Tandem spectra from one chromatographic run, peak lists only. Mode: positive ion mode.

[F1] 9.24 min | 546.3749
-----
137.0560   16
149.0975   8
165.0556   13
172.0997   15
183.0643   31
219.0622   8
246.1134   8
304.1233   13
376.2077   9
377.1982   13
432.2357   11
434.2505   25
435.2572   12
437.2112   29
481.2569   16
490.3129   12
503.2247   8
543.3835   10
544.3600   10
544.4177   19
544.5467   8
546.3756   100
-----

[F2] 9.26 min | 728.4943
-----
95.0845   4
120.0044   3
158.0809   3
172.0980   5
186.1266   6
247.0873   3
261.1489   3
311.1122   5
313.1967   3
383.2244   4
389.2496   5
417.7697   3
455.2167   3
519.2697   5
561.3500   4
563.3673   6
611.4527   3
642.9222   3
671.4680   3
672.4379   3
679.4515   4
728.4951   100
-----

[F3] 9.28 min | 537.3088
-----
97.1013   2
115.0567   2
151.1482   2
194.1556   2
200.9529   2
214.1416   2
219.1711   2
232.1713   2
239.0916   2
261.1457   2
304.8557   2
360.8398   2
377.1510   2
441.2117   3
442.2395   3
478.2502   2
491.3407   2
497.2779   11
535.3247   4
535.3657   4
535.5021   2
537.3102   100
-----

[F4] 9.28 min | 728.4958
-----
123.1209   3
175.1274   3
219.1240   3
233.1501   4
260.1677   7
274.0047   3
306.1674   13
313.1930   4
324.1823   4
505.3307   3
506.3271   4
519.2575   3
553.5172   3
560.3297   4
563.3844   3
620.3401   3
621.4292   3
660.1221   3
665.5007   3
671.4579   8
672.4357   4
728.4969   100
-----

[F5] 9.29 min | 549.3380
-----
137.0595   32
165.0539   47
183.0627   63
248.1274   13
266.1404   14
293.1695   25
295.1870   13
317.1677   20
376.1873   32
377.1987   23
378.2018   12
434.2497   16
437.2123   16
489.3213   48
491.3358   15
528.4865   13
546.3752   33
547.3768   25
547.4091   14
547.4601   12
547.4958   12
549.3379   100
-----

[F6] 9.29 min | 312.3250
-----
93.0697   11
95.0866   8
102.0901   9
107.0517   8
109.0975   9
116.1048   8
130.1206   8
133.1042   8
135.0746   8
149.1304   8
159.1148   8
163.1520   8
164.1463   7
200.8712   10
203.1824   8
218.8710   8
242.2403   7
246.1071   7
256.2638   9
285.2929   8
310.3065   10
312.3245   100
-----

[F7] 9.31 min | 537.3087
-----
163.1088   5
163.1393   4
168.0994   5
172.1001   4
181.1215   12
208.1314   15
222.1099   5
236.1290   12
275.2565   4
298.2764   4
304.1204   4
307.1108   4
363.1761   5
367.2037   4
441.2088   6
481.2605   6
497.2763   19
498.2783   8
499.2849   5
534.3697   4
535.3217   4
537.3084   100
-----

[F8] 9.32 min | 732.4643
-----
231.1006   5
249.1122   17
260.1645   13
261.1633   8
288.1568   17
289.1613   5
304.1519   6
306.1700   23
307.1685   8
324.1802   5
325.1836   5
500.2986   6
560.3204   7
561.3104   7
671.4547   6
672.4470   19
673.4505   11
728.9909   23
729.4977   28
730.0071   13
730.4420   14
732.4642   100
-----

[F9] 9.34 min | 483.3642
-----
141.0630   2
153.0899   2
172.0958   3
194.1056   3
199.1086   2
223.1648   2
241.1429   2
311.3137   2
329.1656   2
350.7464   2
360.8586   2
379.9432   2
397.2977   2
401.2936   2
412.3228   2
424.2867   2
434.3326   3
463.1991   2
481.2601   38
481.3514   3
481.4606   2
483.3640   100
-----

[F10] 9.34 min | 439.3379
-----
149.1266   2
179.1566   2
179.9050   2
183.1026   2
210.1951   2
279.2281   2
289.8840   2
297.1136   2
299.1593   2
314.8168   2
316.8056   2
324.0930   2
359.2216   2
365.2863   2
385.1412   2
395.1875   2
397.0402   2
402.2777   2
420.3345   2
437.1876   3
437.2334   28
439.3381   100
-----

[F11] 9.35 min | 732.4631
-----
242.1540   8
249.1116   14
260.1626   14
261.1519   10
288.1571   27
304.1509   14
305.1540   7
306.1690   32
307.1736   14
325.1827   7
366.1941   9
487.2382   7
560.3201   7
612.4194   11
620.3317   8
672.4458   33
673.4417   7
728.9987   28
729.4924   25
729.9963   14
730.4442   19
732.4631   100
-----

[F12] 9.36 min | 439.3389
-----
46.9724   3
87.0433   3
113.0611   2
139.0353   2
144.0820   4
146.9739   2
147.1161   3
151.1481   2
184.8887   4
212.1029   2
236.1407   2
270.3285   2
271.2902   2
291.1545   2
299.1248   2
379.2986   2
391.3072   3
415.7040   3
421.3566   3
437.2355   36
437.2932   5
439.3394   100
-----

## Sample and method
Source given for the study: environmental samples
Mass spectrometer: maXis
Preparation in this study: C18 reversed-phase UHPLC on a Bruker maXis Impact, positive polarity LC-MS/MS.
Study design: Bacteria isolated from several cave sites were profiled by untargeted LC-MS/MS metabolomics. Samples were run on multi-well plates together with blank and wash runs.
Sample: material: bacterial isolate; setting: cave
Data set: Cave Bacteria Metabolic Profiling
Keywords: Cave Bacteria
